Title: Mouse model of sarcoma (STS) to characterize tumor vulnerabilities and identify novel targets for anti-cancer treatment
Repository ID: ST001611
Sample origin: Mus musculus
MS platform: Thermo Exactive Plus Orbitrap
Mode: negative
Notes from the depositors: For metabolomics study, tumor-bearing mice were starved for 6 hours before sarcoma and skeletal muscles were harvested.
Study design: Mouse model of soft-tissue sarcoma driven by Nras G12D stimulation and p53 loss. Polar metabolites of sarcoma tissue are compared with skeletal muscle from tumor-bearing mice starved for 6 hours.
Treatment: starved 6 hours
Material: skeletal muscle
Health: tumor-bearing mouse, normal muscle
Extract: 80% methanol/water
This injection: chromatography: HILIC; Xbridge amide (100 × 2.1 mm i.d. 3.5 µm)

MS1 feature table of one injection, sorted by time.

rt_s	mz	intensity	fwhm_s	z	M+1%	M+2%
91	317.122	1.2e4	7	-	-	-
93	213.964	3.2e5	9	1	10	9
93	126.905	1.2e5	6	-	-	-
93	291.125	1.1e5	9	1	10	-
93	249.153	9.9e4	7	-	-	-
93	386.237	8.3e4	7	-	-	-
93	162.903	8.1e4	9	-	-	-
93	178.880	4.8e4	11	-	-	-
93	195.015	4.5e4	10	-	-	-
93	236.096	4.3e4	9	-	-	-
93	583.256	3.3e4	6	-	-	-
93	188.002	3.3e4	6	-	-	-
93	115.040	2.8e4	24	-	-	-
93	267.106	2.7e4	7	-	-	-
93	275.169	2.3e4	7	-	-	-
94	390.269	1.8e5	6	-	-	-
94	362.237	1.1e5	6	-	-	-
94	388.253	8.7e4	7	-	-	-
94	865.508	6.9e4	7	1	54	-
94	164.900	4.6e4	7	-	-	-
94	841.508	3.7e4	7	1	56	-
94	305.177	3.4e4	7	-	-	-
94	217.018	3.0e4	13	-	-	-
94	431.139	2.0e4	7	-	-	-
94	180.879	2.0e4	6	-	-	-
94	122.898	1.9e4	7	-	-	-
94	321.211	1.8e4	9	-	-	-
94	227.038	1.6e4	7	-	-	-
94	155.010	1.3e4	10	-	-	-
94	165.019	1.1e4	6	-	-	-
94	116.080	1.1e4	7	-	-	-
96	116.907	3.4e5	9	-	-	-
96	120.901	1.2e5	9	-	-	-
96	112.986	1.0e5	10	-	-	-
96	277.145	8.5e4	9	1	18	-
96	817.506	6.3e4	7	1	50	-
96	160.897	4.5e4	9	-	-	-
96	135.031	2.1e4	13	-	-	-
96	83.025	1.6e4	9	-	-	-
96	279.996	1.5e4	6	-	-	-
96	153.992	1.5e4	9	-	-	-
96	149.061	1.1e4	6	-	-	-
96	114.020	7.7e3	6	-	-	-
97	207.012	2.2e5	9	1	11	6
97	162.894	4.5e4	9	-	-	-
97	218.997	3.9e4	9	-	-	-
97	793.506	2.8e4	7	-	-	-
97	176.984	1.9e4	7	-	-	-
97	196.011	1.8e4	7	-	-	-
97	172.958	1.8e4	12	-	-	-
97	164.891	1.7e4	6	-	-	-
97	770.511	1.5e4	6	-	-	-
97	257.212	1.4e4	7	-	-	-
97	461.249	1.4e4	7	-	-	-
97	389.310	1.1e4	7	-	-	-
97	179.919	9.5e3	11	-	-	-
97	95.980	9.4e3	6	-	-	-
97	72.009	7.8e3	6	-	-	-
99	146.908	2.2e5	10	-	-	-
99	94.981	1.6e5	8	-	-	-
99	447.135	1.6e5	7	1	21	-
99	239.129	1.3e5	7	1	15	-
99	148.907	1.0e5	10	-	-	-
99	201.026	9.2e4	8	-	-	-
99	334.076	8.6e4	7	-	-	-
99	137.024	7.8e4	11	-	-	-
99	185.028	6.8e4	7	-	-	-
99	819.520	4.0e4	8	1	57	-
99	119.976	2.3e4	7	-	-	-
99	196.025	2.3e4	10	-	-	-
99	133.992	2.0e4	6	-	-	-
99	391.286	2.0e4	6	-	-	-
99	212.048	9.8e3	7	-	-	-
99	117.056	7.7e3	7	-	-	-
100	254.982	2.4e5	8	-	-	-
100	199.007	1.1e5	7	-	-	-
100	343.228	8.2e4	8	-	-	-
100	449.151	4.8e4	6	-	-	-
100	250.145	4.6e4	5	-	-	-
100	157.087	3.6e4	7	-	-	-
100	175.025	1.8e4	6	-	-	-
100	109.004	1.5e4	9	-	-	-
101	84.951	3.4e5	6	-	-	-
101	241.181	2.9e5	10	1	14	-
101	239.165	2.8e5	6	-	-	-
101	275.202	1.8e5	6	-	-	-
101	319.228	1.6e5	10	-	-	-
101	361.237	1.3e5	8	-	-	-
101	187.098	1.3e5	6	-	-	-
101	345.244	1.2e5	8	-	-	-
101	249.186	1.2e5	8	-	-	-
101	171.012	1.1e5	7	-	-	-
101	223.134	9.7e4	5	-	-	-
101	195.139	9.5e4	9	-	-	-
101	325.275	8.1e4	8	-	-	-
101	243.196	7.5e4	11	-	-	-
101	265.217	5.6e4	5	-	-	-
101	241.144	4.7e4	5	-	-	-
101	149.945	4.1e4	11	-	-	-
101	247.171	4.0e4	12	-	-	-
101	309.171	4.0e4	7	-	-	-
101	154.064	3.8e4	8	-	-	-
101	335.222	3.5e4	11	-	-	-
101	283.243	3.4e4	8	-	-	-
101	795.521	3.3e4	11	-	-	-
101	359.222	3.0e4	5	-	-	-
101	291.196	2.9e4	6	-	-	-
101	124.991	1.6e4	5	-	-	-
101	203.869	1.5e4	4	-	-	-
103	555.273	2.0e5	6	1	32	-
103	213.186	1.9e5	6	-	-	-
103	654.487	1.9e5	6	1	41	-
103	535.472	1.4e5	6	-	-	-
103	221.155	1.3e5	10	-	-	-
103	180.034	1.3e5	8	-	-	-
103	236.106	1.2e5	6	-	-	-
103	420.251	1.1e5	7	-	-	-
103	375.222	1.1e5	6	-	-	-
103	267.197	1.1e5	9	-	-	-
103	270.208	1.0e5	6	-	-	-
103	239.202	1.0e5	6	-	-	-
103	321.243	1.0e5	5	-	-	-
103	211.171	9.1e4	6	-	-	-
103	323.260	8.1e4	6	-	-	-
103	771.522	7.5e4	14	-	-	-
103	185.118	6.5e4	5	-	-	-
103	311.259	6.4e4	6	-	-	-
103	283.228	6.0e4	5	-	-	-
103	103.957	4.8e4	8	-	-	-
103	280.220	4.7e4	6	-	-	-
103	769.506	4.5e4	12	-	-	-
103	71.013	4.3e4	6	-	-	-
103	325.239	4.2e4	5	-	-	-
103	678.489	4.0e4	5	-	-	-
103	509.456	2.2e4	6	-	-	-
104	153.982	2.7e5	9	-	-	-
104	286.091	2.3e5	8	-	-	-
104	116.934	2.2e5	16	-	-	-
104	209.118	2.2e5	6	-	-	-
104	337.237	2.2e5	11	1	28	-
104	351.221	2.1e5	11	1	10	-
104	511.473	2.0e5	6	1	27	-
104	185.155	1.9e5	6	-	-	-
104	537.488	1.4e5	7	-	-	-
104	70.313	1.2e5	9	-	-	-
104	215.165	1.1e5	9	-	-	-
104	363.252	8.3e4	11	-	-	-
104	301.121	7.6e4	6	-	-	-
104	221.082	7.3e4	5	-	-	-
104	313.079	7.2e4	5	-	-	-
104	355.264	7.1e4	5	-	-	-
104	147.947	6.9e4	14	-	-	-
104	317.212	6.7e4	11	-	-	-
104	83.050	6.3e4	5	-	-	-
104	533.455	4.7e4	7	-	-	-
104	185.061	3.0e4	9	-	-	-
105	271.228	3.1e5	13	1	13	-
105	509.289	3.0e5	7	1	33	-
105	169.123	2.9e5	6	-	-	-
105	507.272	2.7e5	6	1	22	-
105	233.155	2.7e5	11	1	9	-
105	411.160	2.4e5	9	1	35	-
105	213.150	1.9e5	6	-	-	-
105	306.114	1.9e5	8	1	18	-
105	656.502	1.6e5	7	1	42	-
105	254.912	1.6e5	7	-	-	-
105	314.122	1.1e5	8	-	-	-
105	183.139	1.1e5	5	-	-	-
105	333.113	8.5e4	10	-	-	-
105	377.236	7.9e4	9	-	-	-
105	189.129	7.5e4	5	-	-	-
105	167.108	7.2e4	8	-	-	-
105	416.022	6.9e4	11	-	-	-
105	115.004	6.6e4	6	-	-	-
105	265.181	6.5e4	12	-	-	-
105	161.914	6.4e4	6	-	-	-
105	91.022	5.3e4	4	-	-	-
105	499.364	3.9e4	8	-	-	-
105	114.934	2.4e4	8	-	-	-
105	119.995	2.0e4	5	-	-	-
106	239.159	3.3e5	9	1	15	-
106	110.976	3.2e5	5	-	-	-
106	253.160	2.8e5	8	1	23	-
106	255.215	2.5e5	7	-	-	-
106	166.979	2.4e5	7	-	-	-
106	134.007	2.4e5	6	-	-	-
106	404.187	2.3e5	8	1	36	-
106	311.223	2.1e5	8	-	-	-
106	301.160	1.2e5	7	-	-	-
106	211.076	1.2e5	9	-	-	-
106	745.505	1.1e5	11	1	73	-
106	209.949	1.1e5	5	-	-	-
106	315.197	9.7e4	7	-	-	-
106	202.051	9.4e4	7	-	-	-
106	279.124	9.4e4	8	-	-	-
106	210.107	8.9e4	11	-	-	-
106	149.097	8.9e4	8	-	-	-
106	256.910	8.5e4	7	-	-	-
106	173.118	7.4e4	6	-	-	-
106	772.526	2.2e4	13	-	-	-
107	239.060	2.3e5	7	-	-	-
107	641.408	1.7e5	7	1	48	-
107	313.238	1.6e5	8	-	-	-
107	200.108	1.5e5	8	-	-	-
107	118.030	1.2e5	7	-	-	-
107	483.272	1.0e5	5	-	-	-
107	213.092	1.0e5	7	-	-	-
107	667.423	6.2e4	5	-	-	-
107	382.239	6.2e4	8	-	-	-
107	431.171	6.0e4	3	-	-	-
107	178.018	5.9e4	8	-	-	-
107	436.343	5.8e4	7	-	-	-
107	228.121	5.6e4	9	-	-	-
107	392.132	4.5e4	9	-	-	-
107	191.144	4.4e4	7	-	-	-
107	510.228	4.4e4	6	-	-	-
107	183.103	4.3e4	7	-	-	-
107	182.046	4.3e4	5	-	-	-
107	115.921	4.2e4	19	-	-	-
107	281.093	4.0e4	7	-	-	-
107	387.233	3.9e4	7	-	-	-
107	251.129	3.3e4	12	-	-	-
107	169.087	1.9e4	26	-	-	-
109	213.056	2.5e5	7	-	-	-
109	194.989	2.2e5	7	-	-	-
109	293.191	2.2e5	7	-	-	-
109	295.264	1.4e5	9	-	-	-
109	356.281	1.4e5	6	-	-	-
109	119.050	1.2e5	8	-	-	-
109	451.229	1.2e5	6	-	-	-
109	315.254	1.1e5	5	-	-	-
109	355.228	1.1e5	7	-	-	-
109	354.265	1.1e5	5	-	-	-
109	155.108	1.0e5	8	-	-	-
109	257.985	9.7e4	5	-	-	-
109	95.952	9.0e4	7	-	-	-
109	385.166	8.0e4	7	-	-	-
109	145.080	6.9e4	5	-	-	-
109	112.955	6.0e4	5	-	-	-
109	325.217	5.6e4	7	-	-	-
109	504.308	5.6e4	5	-	-	-
109	240.994	5.4e4	5	-	-	-
109	669.437	5.0e4	5	-	-	-
109	191.108	5.0e4	9	-	-	-
109	153.092	4.8e4	5	-	-	-
109	207.139	4.4e4	11	-	-	-
109	304.228	2.8e4	12	-	-	-
109	177.092	2.2e4	7	-	-	-
110	164.978	3.3e5	6	-	-	-
110	151.040	3.1e5	6	-	-	-
110	187.134	2.3e5	5	-	-	-
110	171.096	2.1e5	7	-	-	-
110	165.041	2.0e5	9	-	-	-
110	453.157	1.4e5	7	-	-	-
110	461.291	1.4e5	6	-	-	-
110	223.029	1.2e5	11	-	-	-
110	437.291	1.2e5	6	-	-	-
110	265.108	1.2e5	6	-	-	-
110	309.207	1.2e5	12	-	-	-
110	253.145	1.1e5	6	-	-	-
110	141.092	1.1e5	5	-	-	-
110	198.071	1.0e5	5	-	-	-
110	156.060	1.0e5	6	-	-	-
110	211.134	1.0e5	15	-	-	-
110	76.970	8.8e4	6	-	-	-
110	179.071	8.7e4	5	-	-	-
110	424.286	8.7e4	6	-	-	-
110	317.249	8.4e4	6	-	-	-
110	149.061	8.0e4	10	-	-	-
110	695.315	7.3e4	6	-	-	-
110	164.035	7.0e4	5	-	-	-
110	330.265	6.9e4	6	-	-	-
110	315.233	6.5e4	15	-	-	-
110	80.965	5.5e4	15	-	-	-
110	658.517	5.3e4	5	-	-	-
110	223.181	5.0e4	10	-	-	-
110	296.260	4.4e4	6	-	-	-
110	400.307	4.4e4	5	-	-	-
110	167.071	4.2e4	8	-	-	-
110	379.252	3.5e4	6	-	-	-
111	164.021	2.2e5	7	-	-	-
111	309.280	2.1e5	7	1	26	-
111	173.075	1.7e5	5	-	-	-
111	413.291	1.6e5	5	1	27	-
111	438.302	1.4e5	6	1	36	-
111	136.017	1.1e5	5	-	-	-
111	285.207	1.1e5	5	-	-	-
111	178.054	1.1e5	4	-	-	-
111	309.222	1.1e5	7	-	-	-
111	395.296	1.0e5	5	-	-	-
111	199.134	8.1e4	8	-	-	-
111	159.103	7.5e4	10	-	-	-
111	163.112	6.0e4	7	-	-	-
111	344.281	5.8e4	5	-	-	-
111	163.043	5.5e4	5	-	-	-
111	70.817	4.9e4	7	-	-	-
111	365.268	4.5e4	6	-	-	-
111	409.236	4.2e4	5	-	-	-
111	225.113	4.2e4	5	-	-	-
111	197.118	3.9e4	6	-	-	-
111	79.957	3.4e4	17	-	-	-
111	139.040	3.3e4	7	-	-	-
111	301.167	2.3e4	7	-	-	-
111	192.103	1.6e4	18	-	-	-
112	112.052	2.1e5	50	-	-	-
112	336.249	1.7e5	17	-	-	-
112	135.045	1.7e5	13	-	-	-
112	261.222	1.6e5	13	1	21	-
112	405.229	7.3e4	4	-	-	-
112	201.113	3.5e4	20	-	-	-
112	83.025	2.7e4	16	-	-	-
112	116.080	2.6e4	23	-	-	-
112	127.076	2.4e4	15	-	-	-
112	181.974	2.2e4	10	-	-	-
112	118.904	2.1e4	10	-	-	-
112	138.020	2.0e4	16	-	-	-
112	111.045	1.9e4	11	-	-	-
113	410.222	2.4e5	6	-	-	-
113	514.284	1.6e5	5	-	-	-
113	117.019	1.6e5	22	-	-	-
113	421.143	1.4e5	6	-	-	-
113	136.892	1.1e5	27	-	-	-
113	621.337	9.6e4	5	-	-	-
113	619.291	9.2e4	4	-	-	-
113	522.283	8.9e4	5	-	-	-
113	524.299	8.0e4	5	-	-	-
113	243.160	8.0e4	4	-	-	-
113	599.321	7.0e4	4	-	-	-
113	341.095	6.9e4	10	-	-	-
113	117.049	5.8e4	8	-	-	-
113	112.988	5.0e4	12	-	-	-
113	593.304	4.0e4	5	-	-	-
113	157.087	4.0e4	20	-	-	-
113	132.900	2.3e4	11	-	-	-
114	189.004	1.5e5	12	-	-	-
114	321.095	8.0e4	7	-	-	-
114	230.997	7.6e4	6	-	-	-
114	78.959	5.4e4	14	-	-	-
114	165.056	5.1e4	14	-	-	-
114	75.009	5.0e4	23	-	-	-
114	228.161	5.0e4	8	-	-	-
114	129.019	4.0e4	6	-	-	-
114	135.990	3.2e4	29	-	-	-
114	229.145	2.7e4	6	-	-	-
114	206.082	2.5e4	6	-	-	-
114	236.093	2.5e4	5	-	-	-
114	231.078	2.2e4	7	-	-	-
114	166.025	1.7e4	9	-	-	-
116	176.981	3.4e5	10	1	12	39
116	115.040	2.7e5	10	-	-	-
116	197.808	2.3e5	10	-	-	-
116	195.811	1.8e5	8	-	-	-
116	159.015	1.8e5	8	1	13	17
116	110.926	1.5e5	10	1	12	67
116	96.970	1.0e5	11	-	-	-
116	172.098	8.4e4	10	-	-	-
116	150.948	6.8e4	9	-	-	-
116	116.972	6.7e4	23	-	-	-
116	134.971	6.7e4	7	-	-	-
116	227.128	6.2e4	5	-	-	-
116	134.865	5.0e4	11	-	-	-
116	202.109	4.5e4	7	-	-	-
116	170.911	4.5e4	10	-	-	-
116	125.899	3.6e4	8	-	-	-
116	256.135	3.3e4	10	-	-	-
116	74.025	3.1e4	13	-	-	-
116	220.971	3.1e4	9	-	-	-
116	232.976	2.7e4	9	-	-	-
116	236.992	2.4e4	10	-	-	-
116	132.049	2.4e4	9	-	-	-
116	239.033	2.3e4	16	-	-	-
116	347.040	2.2e4	7	-	-	-
116	152.945	1.9e4	9	-	-	-
116	407.281	1.5e4	5	-	-	-
117	192.959	2.5e5	11	-	-	-
117	160.842	2.4e5	11	-	-	-
117	162.839	2.2e5	18	-	-	-
117	123.902	2.2e5	13	-	-	-
117	174.993	1.7e5	9	-	-	-
117	199.805	1.3e5	8	-	-	-
117	204.067	7.9e4	10	-	-	-
117	162.843	7.8e4	11	-	-	-
117	164.840	7.8e4	10	-	-	-
117	168.914	7.1e4	11	-	-	-
117	194.956	7.1e4	11	-	-	-
117	164.836	6.0e4	11	-	-	-
117	98.025	5.0e4	23	-	-	-
117	158.082	4.9e4	23	-	-	-
117	220.996	3.3e4	9	-	-	-
117	99.007	3.1e4	16	-	-	-
117	173.031	2.9e4	5	-	-	-
117	464.277	2.9e4	9	-	-	-
117	201.802	2.7e4	8	-	-	-
117	127.897	2.6e4	19	-	-	-
117	136.968	2.6e4	7	-	-	-
117	108.996	2.6e4	12	-	-	-
117	127.040	2.3e4	23	-	-	-
117	234.976	2.2e4	6	-	-	-
117	113.024	2.1e4	26	-	-	-
117	143.071	2.0e4	26	-	-	-
